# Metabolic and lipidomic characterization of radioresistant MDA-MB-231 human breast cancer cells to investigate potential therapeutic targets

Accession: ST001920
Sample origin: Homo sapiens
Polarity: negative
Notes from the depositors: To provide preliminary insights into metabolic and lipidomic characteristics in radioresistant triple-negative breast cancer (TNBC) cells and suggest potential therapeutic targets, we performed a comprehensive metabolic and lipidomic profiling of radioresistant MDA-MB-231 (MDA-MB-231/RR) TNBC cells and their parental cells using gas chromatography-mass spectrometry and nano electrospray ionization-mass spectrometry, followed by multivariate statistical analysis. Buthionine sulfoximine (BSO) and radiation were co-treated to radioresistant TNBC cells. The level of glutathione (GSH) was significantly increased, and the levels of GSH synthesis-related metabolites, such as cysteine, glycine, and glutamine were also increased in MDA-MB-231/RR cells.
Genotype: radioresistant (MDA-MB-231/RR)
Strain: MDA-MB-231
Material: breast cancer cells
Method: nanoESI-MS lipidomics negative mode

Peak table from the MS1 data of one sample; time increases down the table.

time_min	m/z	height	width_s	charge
1.10	560.6	4.8e3	1	-
1.10	593.5	4.1e3	2	-
1.10	589.6	3.3e3	1	-
1.10	776.6	3.2e3	4	1
1.10	844.4	2.9e3	4	-
1.10	596.2	5.3e3	11	-
1.10	640.1	3.3e3	3	-
1.10	641.1	2.9e3	7	-
1.10	616.5	2.7e3	1	-
1.10	1014.6	2.6e3	10	-
1.11	583.2	6.7e3	3	-
1.11	596.3	5.6e3	6	-
1.11	618.0	3.7e3	2	-
1.11	836.5	3.4e3	11	-
1.11	865.6	2.9e3	7	1
1.11	1067.2	2.8e3	4	-
1.11	835.1	2.6e3	3	-
1.11	592.7	2.5e3	2	-
1.11	790.4	4.9e3	7	-
1.11	759.1	4.3e3	7	-
1.11	597.2	3.8e3	4	-
1.11	773.5	2.7e3	11	-
1.11	634.5	2.7e3	18	-
1.11	534.3	5.5e3	10	-
1.11	887.8	3.7e3	1	-
1.11	783.7	3.5e3	3	-
1.11	883.6	3.4e3	6	-
1.11	636.8	3.2e3	1	-
1.11	883.5	3.0e3	4	-
1.11	864.7	3.0e3	6	-
1.11	626.2	2.9e3	5	-
1.11	816.4	2.8e3	9	-
1.11	1060.2	2.6e3	7	-
1.11	539.2	5.9e3	7	-
1.11	1062.8	3.2e3	18	-
1.12	616.1	5.3e3	8	-
1.12	568.1	5.1e3	10	1
1.12	566.7	4.3e3	2	-
1.12	591.3	3.5e3	7	-
1.12	775.7	3.0e3	1	-
1.12	612.0	6.5e3	28	-
1.12	718.7	4.4e3	2	-
1.12	758.6	4.0e3	2	-
1.12	1068.5	3.3e3	9	-
1.12	598.1	3.3e3	8	-
1.12	766.5	3.0e3	5	-
1.12	595.4	3.3e3	2	-
1.12	1064.8	3.3e3	19	-
1.12	630.0	3.0e3	5	-
1.12	638.1	2.7e3	14	-
1.12	835.7	4.5e3	1	1
1.12	809.4	4.2e3	3	-
1.12	630.3	3.6e3	8	-
1.12	749.6	2.8e3	5	-
1.12	887.6	6.2e3	8	-
1.12	808.9	5.4e3	9	-
1.12	818.4	4.9e3	4	-
1.12	599.8	3.9e3	1	-
1.12	642.1	3.1e3	7	-
1.12	510.4	2.9e3	4	-
1.12	844.4	2.7e3	5	-
1.13	630.9	3.8e3	2	-
1.13	716.7	2.8e3	2	-
1.13	1090.0	2.6e3	1	-
1.13	789.6	5.8e3	5	-
1.13	750.5	4.3e3	5	-
1.13	1066.4	3.4e3	1	-
1.13	631.7	3.1e3	4	-
1.13	1041.1	2.6e3	6	1
1.13	577.8	4.6e3	1	-
1.13	789.9	3.5e3	1	-
1.13	633.3	3.5e3	4	-
1.13	598.1	3.4e3	7	-
1.13	639.8	2.6e3	9	-
1.13	745.6	2.5e3	10	-
1.13	785.1	5.8e3	7	-
1.13	775.5	3.7e3	5	-
1.13	554.9	2.7e3	11	-
1.13	606.0	4.3e3	4	-
1.13	766.5	3.5e3	3	-
1.13	549.7	3.5e3	4	-
1.14	590.3	4.8e3	8	-
1.14	758.3	4.8e3	9	-
1.14	597.5	3.3e3	1	-
1.14	762.4	3.3e3	5	-
1.14	806.3	3.2e3	1	-
1.14	805.7	3.2e3	4	-
1.14	633.9	2.8e3	15	-
1.14	887.3	4.2e3	1	1
1.14	757.6	3.0e3	5	-
1.14	744.5	3.0e3	11	-
1.14	610.4	6.6e3	1	-
1.14	750.6	4.2e3	6	-
1.14	831.4	3.7e3	5	-
1.14	614.9	3.6e3	5	-
1.14	616.9	3.2e3	17	-
1.14	614.4	2.8e3	1	-
1.14	1042.6	2.8e3	1	-
1.14	618.0	2.5e3	2	-
1.14	509.3	4.6e3	5	-
1.14	550.4	3.9e3	6	-
1.14	820.5	3.0e3	9	-
1.14	767.5	2.8e3	2	-
1.15	511.1	5.0e3	12	-
1.15	806.5	4.7e3	9	-
1.15	590.1	4.7e3	11	-
1.15	615.3	3.6e3	7	-
1.15	750.2	2.6e3	2	-
1.15	886.7	5.3e3	1	-
1.15	837.5	2.6e3	6	-
1.15	748.6	5.7e3	6	-
1.15	556.9	5.7e3	12	-
1.15	631.0	4.2e3	6	-
1.15	581.4	3.5e3	6	-
1.15	632.6	3.5e3	3	-
1.15	631.8	3.3e3	3	-
1.15	861.6	3.0e3	7	-
1.15	1062.2	2.6e3	5	-
1.15	588.0	5.2e3	8	-
1.15	819.4	4.8e3	5	-
1.15	835.5	4.2e3	4	-
1.15	640.0	3.2e3	8	-
1.15	553.1	2.8e3	5	-
1.15	812.4	2.7e3	6	-
1.15	551.3	3.1e3	3	-
1.15	1042.5	2.9e3	4	-
1.15	641.9	2.6e3	2	-
1.15	1061.8	2.6e3	2	-
1.16	634.9	3.4e3	4	-
1.16	1066.6	3.4e3	1	-
1.16	1040.7	3.2e3	7	-
1.16	642.1	3.1e3	8	-
1.16	783.4	3.0e3	7	-
1.16	832.2	2.8e3	3	-
1.16	597.4	2.8e3	1	-
1.16	1059.7	2.6e3	11	-
1.16	535.9	6.4e3	6	-
1.16	558.0	4.2e3	11	-
1.16	567.4	3.8e3	2	-
1.16	719.6	3.7e3	5	-
1.16	630.5	3.7e3	4	-
1.16	578.8	3.4e3	3	-
1.16	593.0	3.1e3	4	-
1.16	618.0	2.8e3	14	-
1.16	833.8	4.6e3	18	-
1.16	632.7	4.2e3	19	-
1.16	790.5	3.5e3	1	-
1.16	889.6	2.9e3	3	-
1.16	1087.4	2.8e3	2	-
1.16	818.5	5.7e3	2	-
1.16	615.7	4.8e3	2	-
1.16	556.5	3.6e3	6	-
1.16	831.8	3.0e3	4	-
1.16	805.4	3.5e3	8	-
1.16	810.1	3.3e3	1	-
1.16	638.0	2.7e3	10	-
1.16	590.7	2.6e3	3	-
1.16	1038.7	2.6e3	3	-
1.17	552.1	3.7e3	6	1
1.17	831.9	3.6e3	15	-
1.17	766.5	3.4e3	2	-
1.17	558.0	3.3e3	2	-
1.17	1064.5	3.1e3	4	-
1.17	1068.9	2.9e3	2	-
1.17	772.4	2.5e3	10	-
1.17	538.0	5.6e3	1	-
1.17	534.5	5.5e3	6	-
1.17	595.0	4.3e3	7	-
1.17	1066.2	3.2e3	3	-
1.17	622.1	2.9e3	5	-
1.17	746.5	2.8e3	7	-
1.17	596.9	2.7e3	2	-
1.17	761.6	5.7e3	11	-
1.17	761.2	5.3e3	16	-
1.17	567.1	4.8e3	8	-
1.17	576.2	4.5e3	6	-
1.17	1064.2	3.5e3	11	-
1.17	1065.8	3.5e3	7	-
1.17	580.0	3.4e3	3	-
1.17	1064.1	3.1e3	4	-
1.17	556.1	3.1e3	6	-
1.17	791.2	2.9e3	6	-
1.17	1085.6	2.7e3	1	-
1.17	512.2	2.5e3	6	-
1.18	818.4	5.3e3	1	-
1.18	539.5	4.4e3	1	-
1.18	863.6	4.4e3	10	-
1.18	766.5	3.7e3	5	-
1.18	836.1	3.7e3	4	-
1.18	597.2	3.6e3	12	-
1.18	591.3	3.2e3	2	-
1.18	593.2	3.1e3	14	-
1.18	618.0	2.9e3	8	-
1.18	588.1	5.2e3	7	-
1.18	1064.3	3.2e3	26	-
1.18	635.0	2.9e3	9	-
1.18	886.5	5.6e3	7	-
1.18	722.5	3.3e3	8	1
1.18	1063.4	2.8e3	2	-
1.18	1012.4	2.7e3	8	-
